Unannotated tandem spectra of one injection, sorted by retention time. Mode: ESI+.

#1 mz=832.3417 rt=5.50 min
124.0740 3
180.0987 100
181.1010 12
182.1031 3
303.1645 51
304.1681 11
305.1766 4
403.0886 9
404.0919 2
437.2258 2
528.1677 8
530.1830 6
531.1870 3

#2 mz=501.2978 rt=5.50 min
98.0940 11
116.0688 16
132.0769 19
133.0806 6
134.0934 20
166.0819 6
180.0978 16
200.1313 6
217.1651 47
218.1689 11
229.1498 9
245.1602 100
246.1618 16
273.1544 47
274.1572 9
345.1363 7
346.1439 5
483.3098 7

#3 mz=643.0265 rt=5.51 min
99.0397 16
110.0699 17
133.0831 100
137.0572 32
155.0643 19
166.0811 19
177.1084 61
180.0988 62
199.0938 16
287.1416 20
303.1607 29
393.2064 23
437.2318 21
481.2489 34
525.2770 44
569.3006 32
613.3320 22
614.3512 17

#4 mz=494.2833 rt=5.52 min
180.0977 3
396.3184 51
397.3219 16
398.3215 2
414.3283 100
415.3315 32
416.3356 5
494.2838 13

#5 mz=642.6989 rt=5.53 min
102.0653 12
113.0576 10
124.0776 9
131.0660 16
133.0834 100
144.0722 16
146.0888 9
155.0677 13
177.1096 25
180.0971 23
221.1328 16
271.1430 9
301.1533 11
303.1646 22
333.1390 11
437.2224 10
481.2555 11
613.3218 11

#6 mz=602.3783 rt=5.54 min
116.0658 7
136.0729 8
166.0824 8
180.0979 18
183.1443 6
199.1755 35
200.1829 7
227.1702 29
228.1744 9
229.1518 6
263.1329 100
264.1375 20
303.1578 6
311.1541 6
315.1248 13
343.1534 6
358.1730 6
376.2182 10

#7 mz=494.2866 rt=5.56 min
180.0990 5
343.1597 3
396.3202 51
397.3225 12
398.3261 4
414.3315 100
415.3340 28
416.3351 3
494.2872 16

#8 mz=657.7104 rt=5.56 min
124.0754 20
133.0837 100
166.0868 19
175.0966 25
177.1081 36
180.1005 38
221.1413 27
227.1684 21
230.0734 21
301.1479 35
302.1570 19
303.1699 33
343.1621 35
344.1620 20
481.2531 23
500.2296 24
525.2797 24
613.3259 22

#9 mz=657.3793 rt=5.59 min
120.0793 18
124.0751 18
133.0843 100
166.0889 27
177.1109 28
180.1003 79
192.0980 25
281.0714 26
301.1538 25
302.1494 22
303.1633 36
307.1233 18
324.1593 17
343.1567 26
359.1636 18
393.2054 21
525.2824 18
530.2539 18

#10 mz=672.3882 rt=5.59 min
91.0458 21
113.0549 29
124.0742 25
133.0848 100
166.0849 21
177.1096 49
180.1007 89
225.1182 22
319.1512 27
343.1598 36
393.2009 25
437.2366 26
445.1543 22
446.1645 24
514.2199 24
526.2836 26
569.3079 23
613.3351 31

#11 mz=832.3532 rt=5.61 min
124.0756 2
180.1011 100
181.1044 11
279.1327 3
303.1682 47
304.1713 9
305.1825 6
391.0927 3
403.0935 8
404.0960 2
528.1746 8
529.1738 3
530.1891 8
531.1934 3

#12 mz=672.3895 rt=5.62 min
124.0755 35
126.0889 31
129.1010 29
133.0853 83
155.0668 32
166.0865 32
175.0963 36
177.1116 88
180.1004 100
303.1653 40
305.1526 28
324.1060 55
343.1546 44
349.1784 28
445.1518 40
514.2047 31
613.3347 39
670.3480 30

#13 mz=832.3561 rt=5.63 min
124.0749 4
180.1015 100
181.1040 11
279.1331 3
303.1693 45
304.1719 10
305.1834 4
403.0940 5
528.1774 5
530.1925 11
531.1965 4

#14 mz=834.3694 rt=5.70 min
126.0894 2
180.1007 100
181.1034 11
303.1693 13
304.1721 5
305.1838 15
306.1873 2
343.1616 2
391.0981 3
403.0938 7
404.0956 3
528.1757 7
529.1788 3
530.1941 8
531.2015 2
592.3160 2
593.3378 2

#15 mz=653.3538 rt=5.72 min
120.0812 15
166.0880 12
180.1012 21
199.1081 13
199.1789 42
200.1810 9
215.1368 8
217.1185 100
218.1229 14
227.1737 36
228.1764 10
245.1260 29
249.1241 10
277.1175 10
359.1689 9
374.1673 33
375.1744 8
474.7267 8

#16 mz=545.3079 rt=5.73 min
110.0671 23
129.1058 17
166.0831 19
180.0992 52
271.1442 33
272.1484 20
275.1127 19
297.1590 42
298.1646 50
301.1519 33
343.1578 30
345.1480 17
419.2142 36
420.2271 38
421.2339 100
422.2414 41
543.3760 21
545.3148 26

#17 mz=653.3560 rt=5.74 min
120.0792 19
159.0917 11
159.1118 12
180.1011 28
199.1070 14
199.1788 38
217.1188 100
227.1734 42
235.1076 14
245.1267 38
277.1158 20
303.1655 21
343.1613 15
358.2018 11
374.1676 69
375.1745 16
464.2157 13
522.2405 12

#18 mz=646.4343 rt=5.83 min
114.0642 6
126.0894 6
133.0853 11
145.1324 13
166.0844 10
180.0996 8
223.1417 100
224.1459 18
241.1516 6
259.1601 12
260.1647 6
263.1337 5
303.1633 5
394.2714 12
412.2806 9
454.2916 5
556.4045 6
646.4358 12

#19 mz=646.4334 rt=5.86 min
133.0871 10
145.1311 8
164.1040 8
166.0823 18
180.0980 13
211.1104 10
222.1568 11
223.1428 100
224.1472 13
251.1423 9
259.1592 10
343.1585 13
345.1358 8
377.2263 12
388.2758 13
390.2946 7
396.1845 9
412.2822 9

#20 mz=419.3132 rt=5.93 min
95.0844 45
107.0865 54
133.1001 57
143.0853 43
145.0990 78
157.1022 60
166.0840 97
180.0996 56
187.1475 43
269.1914 41
271.2074 42
294.1327 78
295.1438 68
343.1640 52
344.1643 62
365.2835 64
383.2890 100
384.2925 46

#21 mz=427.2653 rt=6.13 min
100.0755 6
107.0870 6
140.0797 6
159.1146 7
166.0876 11
180.1006 8
187.1081 6
221.0974 9
228.1007 6
229.0658 6
231.0794 7
270.1968 6
285.1626 6
325.2184 6
343.1665 9
344.1694 6
344.2004 6
427.2648 100

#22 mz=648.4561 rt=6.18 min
145.1331 10
163.1227 5
164.1080 7
180.1011 9
222.1629 5
223.1428 100
224.1472 7
241.1557 8
259.1637 11
262.1275 6
388.2840 18
389.2858 7
390.3000 18
396.2911 12
414.3019 7
486.3175 5
558.4240 5
648.4562 22

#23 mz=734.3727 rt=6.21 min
180.1010 100
181.1053 10
290.1003 9
295.1261 10
301.1490 9
303.1687 76
304.1692 12
307.1288 40
343.1647 66
344.1692 31
432.2102 12
466.2414 11
467.2361 12
468.2484 20
591.3146 56
592.3209 20
593.3289 35
594.3386 11

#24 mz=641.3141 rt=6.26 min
148.0746 15
180.1008 100
208.0970 13
273.1595 12
293.1491 16
303.1677 47
308.1115 61
331.1083 15
373.1172 27
374.1272 18
390.1240 17
391.1313 13
393.1639 14
398.2065 40
399.2081 13
498.2015 13
499.2100 13
516.2303 16

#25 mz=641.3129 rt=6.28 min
124.0749 11
180.1004 100
206.0816 20
208.0931 14
280.1158 13
290.1006 11
301.1527 14
303.1680 35
308.1120 64
309.1161 11
374.1270 11
393.1631 19
398.2060 52
399.2061 11
431.1775 12
480.2118 11
498.2018 13
516.2318 13

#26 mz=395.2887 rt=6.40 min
99.0428 50
121.1011 45
147.0782 45
155.0665 47
161.0918 44
163.0745 46
166.0859 47
180.0970 44
187.1090 46
191.1072 44
203.1125 43
245.1871 61
273.1811 77
330.2390 100
343.1578 51
359.2644 66
360.2528 69
377.2788 63

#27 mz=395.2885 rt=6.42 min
91.0534 72
105.0675 89
133.0611 51
134.0988 54
147.0811 56
147.1155 51
155.0748 58
161.0928 75
163.0728 56
166.0816 57
171.1143 61
197.1299 52
227.1781 58
273.1816 65
330.2439 100
343.1657 60
359.2683 54
395.2836 59

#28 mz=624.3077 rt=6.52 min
192.1013 5
208.0955 6
210.1122 9
299.1387 6
301.1538 7
333.1797 6
393.9705 5
414.1770 4
415.9703 4
468.2120 12
469.2151 4
475.9927 4
477.9912 7
500.2372 5
540.0054 11
587.2899 5
605.2960 5
622.0296 100

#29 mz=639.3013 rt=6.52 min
124.0751 25
180.1023 53
192.1017 23
209.1268 24
210.1286 25
222.1107 40
223.1069 34
301.1539 100
302.1582 26
303.1290 27
303.1713 79
371.1691 29
413.1721 23
429.1611 45
430.1654 26
431.1798 80
516.2361 33
639.3010 28

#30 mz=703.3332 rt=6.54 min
292.1198 8
343.1635 42
344.1717 16
381.1454 14
411.1571 10
453.1628 41
454.1695 60
455.1797 44
456.1832 19
458.2062 8
578.2487 100
579.2520 45
580.2632 11
581.2644 8
591.3149 28
592.3221 13
593.3297 14
703.3336 34

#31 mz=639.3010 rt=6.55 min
159.0671 30
180.1027 69
206.0810 39
209.1312 31
210.1299 39
222.1106 91
223.1095 72
301.1553 91
302.1577 33
303.1690 52
329.1477 32
353.1490 30
371.1539 37
413.1651 43
429.1682 95
431.1807 100
468.2494 32
516.2382 39

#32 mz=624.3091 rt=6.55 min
192.1018 4
208.0974 5
210.1118 7
301.1536 3
331.9565 3
333.1808 4
393.9699 4
413.9788 3
414.1786 4
455.9879 3
468.2113 5
477.9881 7
500.2376 4
540.0056 13
541.0127 3
558.0138 5
605.2974 3
622.0286 100

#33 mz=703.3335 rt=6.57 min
285.1571 12
290.1019 27
292.1178 18
343.1656 33
344.1716 20
381.1461 16
453.1618 49
454.1715 36
455.1789 53
467.2312 10
469.2560 12
578.2482 100
579.2514 38
580.2604 39
581.2714 11
591.3183 22
593.3281 32
703.3300 23

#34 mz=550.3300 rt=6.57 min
95.0603 5
112.0867 9
411.2170 4
412.2234 2
429.2292 4
434.3547 2
447.2402 11
448.2439 3
452.3627 100
453.3651 31
454.3678 6
509.1871 6
527.1978 14
528.2039 4
529.2001 2
545.2119 3

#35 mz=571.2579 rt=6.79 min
118.0870 45
120.0786 31
145.0290 27
147.1160 30
155.0701 100
159.0672 30
159.1198 24
180.1039 43
291.1704 27
327.1286 25
411.1927 24
412.1977 28
413.2085 24
429.2045 31
430.2022 25
474.3422 26
569.3248 27
569.3749 24

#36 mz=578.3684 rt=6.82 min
114.0535 11
145.1021 10
172.0959 11
180.0997 17
190.1084 15
259.1664 9
374.3016 12
379.2670 10
388.2831 75
389.2847 31
442.2948 41
443.2961 20
488.3418 10
502.3159 13
558.3614 10
559.3662 10
576.3636 11
578.3688 100

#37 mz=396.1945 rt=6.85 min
119.0843 5
155.0699 10
159.1137 5
168.0807 4
200.1085 7
246.1272 36
247.1309 9
288.1388 37
289.1452 12
290.1534 62
291.1570 15
358.2754 19
359.2839 7
376.2823 51
377.2864 23
378.2917 5
394.2953 18
396.1956 100

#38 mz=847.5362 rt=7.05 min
147.1167 4
155.0698 4
161.1308 4
175.1467 4
189.1621 3
195.1392 3
221.1539 3
229.1922 3
263.1969 3
275.2008 3
321.2560 3
339.2672 13
340.2698 2
355.2645 3
357.2781 100
358.2827 26
359.2814 4
375.2837 4

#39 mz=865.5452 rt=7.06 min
135.1184 4
147.1145 4
155.0694 11
156.0724 5
195.1369 6
229.1918 4
243.2127 4
261.1848 4
321.2582 4
339.2685 16
355.2643 6
357.2785 100
358.2811 31
359.2836 5
373.2733 10
375.2881 8
391.2803 6
397.2710 12

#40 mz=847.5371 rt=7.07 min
141.0528 2
149.1315 3
151.1161 2
155.0695 6
163.1441 2
175.1455 2
181.1225 3
195.1383 4
215.1785 5
221.1510 3
229.1931 2
321.2560 6
339.2674 11
340.2674 3
355.2618 3
357.2783 100
358.2811 21
359.2842 6

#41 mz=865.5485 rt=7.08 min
135.1151 3
149.1335 3
155.0698 7
203.1843 3
207.1328 3
255.2204 3
275.1977 5
321.2578 8
339.2671 13
340.2704 5
355.2610 11
357.2773 100
358.2807 30
359.2842 4
375.2888 7
390.2986 3
392.2878 4
397.2683 11

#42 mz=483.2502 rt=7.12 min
103.0377 6
107.0480 3
109.0999 5
145.1000 4
151.0756 4
151.1093 4
159.1172 3
162.1122 100
163.1150 14
180.0996 3
187.1082 3
190.0142 4
322.1445 10
340.1601 4
374.6760 3
410.2330 4
424.1797 6
480.3486 6

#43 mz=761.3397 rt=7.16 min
97.0269 9
99.0440 10
109.0251 13
125.0585 9
127.0738 12
141.0542 23
155.0696 100
156.0720 13
159.0619 15
173.0789 20
180.0997 13
181.1087 10
205.1059 18
289.2146 10
303.1746 10
343.1628 11
370.1992 10
397.2776 10

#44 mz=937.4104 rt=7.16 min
109.0289 13
141.0538 19
155.0694 100
156.0728 7
159.0634 26
173.0796 35
177.0745 7
191.0913 14
192.0948 9
205.1065 14
303.1662 7
331.1386 10
357.2791 7
367.1580 11
397.2666 8
429.2970 10
447.3109 7
465.2782 7

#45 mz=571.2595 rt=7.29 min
99.0434 20
109.0306 16
113.0568 15
125.0609 21
141.0525 20
155.0699 100
156.0759 14
173.0802 30
180.1002 57
181.0898 13
183.1140 12
231.1157 14
409.1777 14
411.1942 19
412.2011 22
429.2169 13
554.3642 13
557.3522 14

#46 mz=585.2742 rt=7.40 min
99.0436 18
115.0360 16
128.1084 16
145.1336 100
155.0700 94
163.1489 29
173.0802 29
251.1123 27
343.1304 27
344.1248 15
344.1635 14
426.3669 22
466.2342 14
485.4112 94
486.4086 34
569.4135 24
582.3022 14
583.2527 51

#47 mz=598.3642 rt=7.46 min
124.0755 3
180.1020 100
181.1045 17
182.1073 3
303.1695 14
304.1723 7
305.1813 4
345.1784 3

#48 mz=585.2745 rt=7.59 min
99.0452 10
109.0278 10
115.0409 11
125.0596 9
132.1025 10
134.0378 9
141.0541 8
145.1376 15
155.0695 100
159.0666 11
162.1100 11
173.0801 27
180.1024 22
182.0811 8
301.1508 12
303.1778 10
471.3720 11
520.0579 8

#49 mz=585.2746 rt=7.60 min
95.0460 10
99.0438 15
111.0424 10
127.0744 12
141.0510 11
145.1308 10
155.0696 100
156.0724 16
162.1107 10
173.0783 21
180.1024 21
190.0906 11
197.1293 11
201.1291 12
205.0808 10
303.1652 23
465.2451 14
582.4601 13

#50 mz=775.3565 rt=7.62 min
95.0474 8
99.0434 11
111.0422 7
120.0852 9
125.0663 6
133.0998 8
141.0561 11
155.0700 100
156.0748 10
159.0643 8
173.0797 34
180.1001 6
191.0909 18
205.1055 15
206.1084 6
331.1354 7
351.2088 6
357.2761 10

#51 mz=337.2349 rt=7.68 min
107.0855 18
113.0396 12
121.1018 15
129.1019 12
145.0973 14
147.1142 16
159.0773 15
165.8083 12
177.9502 13
179.1495 11
189.1659 12
200.9995 12
255.2144 14
284.1012 11
320.2952 16
321.2522 17
335.2178 11
337.2339 100

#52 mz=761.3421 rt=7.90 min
99.0435 10
125.0579 7
127.0736 8
131.0854 4
141.0533 13
155.0697 100
156.0720 15
159.0665 10
173.0809 17
191.0910 12
205.1053 11
237.0655 4
350.2685 4
355.2638 5
356.2534 4
357.2738 7
358.2741 4
371.2563 10

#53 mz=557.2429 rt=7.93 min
98.9829 18
109.0306 14
133.0997 18
141.0542 27
149.0884 15
149.1357 16
155.0704 100
156.0759 22
159.0627 25
160.0664 16
166.0854 14
173.0776 22
182.0782 21
193.0893 19
245.0464 14
298.2704 17
400.2457 19
541.3663 15

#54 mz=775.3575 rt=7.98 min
95.0481 10
99.0433 11
127.0768 8
141.0544 11
155.0700 78
173.0820 13
205.1061 12
309.2558 17
325.2516 32
353.2462 10
355.2603 25
371.2573 100
372.2619 23
373.2724 24
387.2077 10
388.3026 8
389.2661 15
391.2813 12

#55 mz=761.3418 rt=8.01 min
99.0424 7
125.0587 5
141.0540 12
155.0703 100
159.0659 14
173.0795 15
191.0880 12
205.1056 19
275.2092 5
279.2281 13
285.0866 6
325.2518 5
355.2625 6
371.2584 7
373.1987 5
374.2867 5
395.2911 5
411.2596 5

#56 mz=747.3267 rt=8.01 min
111.0423 12
113.0589 12
141.0559 23
155.0699 100
159.0650 22
173.0805 12
191.0914 10
205.1068 19
279.2248 12
298.2746 10
325.2519 15
336.2904 19
355.2574 11
371.2591 14
373.2726 12
389.2613 8
415.2092 8
437.1930 21

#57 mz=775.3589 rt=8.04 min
99.0429 10
111.0456 9
125.0586 9
141.0560 22
155.0699 100
156.0750 10
159.0657 11
173.0820 14
174.0831 8
191.0894 14
205.1065 11
309.2589 16
325.2548 19
355.2625 20
371.2592 39
372.2600 9
373.2742 19
391.2824 13

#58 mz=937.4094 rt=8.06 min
97.0641 4
99.0439 10
109.0271 5
127.0759 5
141.0539 14
155.0700 100
156.0705 13
159.0649 9
173.0795 22
177.0744 6
191.0926 34
205.1078 20
261.0968 4
281.0976 4
367.1595 6
381.2762 12
382.2741 8
399.2829 4

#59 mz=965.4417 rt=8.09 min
95.0509 4
99.0451 6
111.0427 4
125.0614 3
127.0753 5
141.0531 12
155.0699 100
156.0734 8
159.0635 9
173.0811 18
174.0822 3
191.0919 11
205.1076 14
206.1091 3
299.1143 4
317.1170 3
331.1335 8
529.2145 4

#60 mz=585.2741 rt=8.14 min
113.0606 9
141.0554 13
155.0692 77
156.0723 13
159.0662 8
165.0899 7
173.0783 16
205.1064 7
225.1025 7
227.0731 7
236.1014 7
238.1086 13
239.1195 8
242.1472 7
253.1317 100
254.1359 38
303.1642 8
345.1423 51

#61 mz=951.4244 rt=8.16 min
99.0421 5
109.0272 8
111.0455 4
125.0589 4
127.0387 4
141.0551 11
155.0700 100
156.0736 6
159.0651 10
173.0809 18
177.0733 4
191.0908 14
205.1059 18
206.1094 4
281.1073 4
299.1119 10
313.1312 4
331.1369 7

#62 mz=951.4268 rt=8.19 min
99.0441 3
111.0452 3
113.0581 3
125.0580 4
127.0397 3
141.0543 17
155.0700 100
156.0717 8
159.0645 11
173.0800 21
177.0798 5
191.0909 14
192.0925 3
205.1071 17
331.1364 7
353.1417 3
367.1603 3
381.1751 3

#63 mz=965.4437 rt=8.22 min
95.0499 4
99.0439 6
109.0273 3
111.0429 3
113.0599 4
127.0369 4
127.0745 2
141.0529 15
155.0703 100
156.0737 8
159.0635 9
173.0809 18
177.0766 2
191.0905 11
192.0957 2
205.1061 18
339.2662 2
381.1770 6

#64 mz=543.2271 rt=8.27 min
109.0271 20
109.1025 19
121.0992 21
125.0552 16
141.0565 25
155.0114 17
155.0693 70
156.0930 16
161.1347 16
255.2086 17
298.2736 23
335.2169 18
453.3647 15
469.3409 100
473.2558 16
502.7704 15
524.3896 16
525.3503 16

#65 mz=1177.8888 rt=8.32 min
195.1376 3
215.1790 2
243.2103 3
321.2571 3
339.2689 22
340.2712 5
357.2830 100
357.9006 5
358.2840 83
359.2853 11
375.2906 65
376.2929 15
393.3000 6
767.5825 7
768.5855 4
785.5956 29
786.5975 24
787.5995 5

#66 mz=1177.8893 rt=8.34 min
195.1378 3
215.1796 3
243.2102 3
321.2578 3
339.2691 20
340.2721 5
357.2829 100
357.9020 5
358.2842 80
359.2857 11
375.2906 62
376.2933 14
393.3002 5
767.5821 7
768.5854 3
785.5956 30
786.5974 21
787.5992 4

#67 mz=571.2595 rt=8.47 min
95.0486 5
125.0583 15
141.0544 15
142.0569 6
143.0680 5
155.0699 100
156.0726 18
159.0642 7
162.1110 5
165.0897 5
173.0816 20
191.0904 10
271.1707 5
282.2787 6
355.2667 5
357.2810 8
358.2787 5
569.2754 11

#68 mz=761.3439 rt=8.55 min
99.0452 14
109.0292 6
111.0417 5
127.0726 6
141.0555 18
155.0694 100
156.0725 12
159.0656 8
173.0795 22
191.0917 7
203.0607 6
205.1085 6
233.1068 5
282.2760 5
317.2056 6
333.2835 5
367.1825 6
371.1923 10

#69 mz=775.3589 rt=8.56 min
99.0457 6
109.0277 6
111.0436 8
125.0584 6
127.0734 10
141.0533 6
155.0703 100
156.0730 12
159.0669 6
173.0802 29
191.0918 5
205.1047 19
277.2173 10
282.2815 5
313.1940 10
357.2784 20
358.2901 5
367.1784 8

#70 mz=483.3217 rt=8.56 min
121.1044 6
133.0999 6
145.0999 7
147.1136 6
149.0970 9
159.1175 5
165.0911 6
171.1193 5
179.1063 5
187.1483 5
199.1475 6
299.2612 6
421.2744 8
423.3066 5
441.3087 10
441.3532 5
465.3101 10
483.3196 100

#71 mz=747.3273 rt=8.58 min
141.0540 27
142.0546 10
149.1365 8
155.0701 100
156.0749 24
159.0640 22
173.0821 30
191.0911 12
205.1085 11
282.2817 10
337.2508 8
352.2526 10
355.2595 10
355.2979 11
357.2034 11
357.2796 30
359.2186 14
432.2606 8

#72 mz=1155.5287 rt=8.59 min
99.0433 5
125.0591 6
127.0766 4
141.0544 12
155.0702 100
156.0728 9
159.0638 9
173.0801 27
174.0837 4
177.0754 4
191.0914 18
205.1068 26
299.1167 5
331.1385 5
349.1487 3
363.1638 4
367.1603 4
381.1729 6

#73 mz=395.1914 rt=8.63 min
95.0481 10
96.0445 5
99.0434 23
110.0703 5
111.0431 9
125.0592 15
127.0754 18
131.0815 5
141.0538 14
155.0698 100
156.0735 11
161.1296 5
173.0815 15
199.1438 6
201.1629 5
205.1096 5
243.2034 5
362.2655 8

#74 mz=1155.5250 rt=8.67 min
99.0440 5
113.0592 4
125.0567 3
141.0546 14
155.0701 100
156.0726 10
159.0661 11
173.0798 28
174.0847 5
187.0942 4
191.0910 20
205.1075 24
281.0974 5
299.1110 4
331.1368 4
349.1463 3
367.1565 5
381.1741 8

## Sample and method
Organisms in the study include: Homo sapiens, Rattus norvegicus
Acquired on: maXis
Preparation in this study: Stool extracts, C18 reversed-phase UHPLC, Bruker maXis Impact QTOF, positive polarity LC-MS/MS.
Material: stool
Method: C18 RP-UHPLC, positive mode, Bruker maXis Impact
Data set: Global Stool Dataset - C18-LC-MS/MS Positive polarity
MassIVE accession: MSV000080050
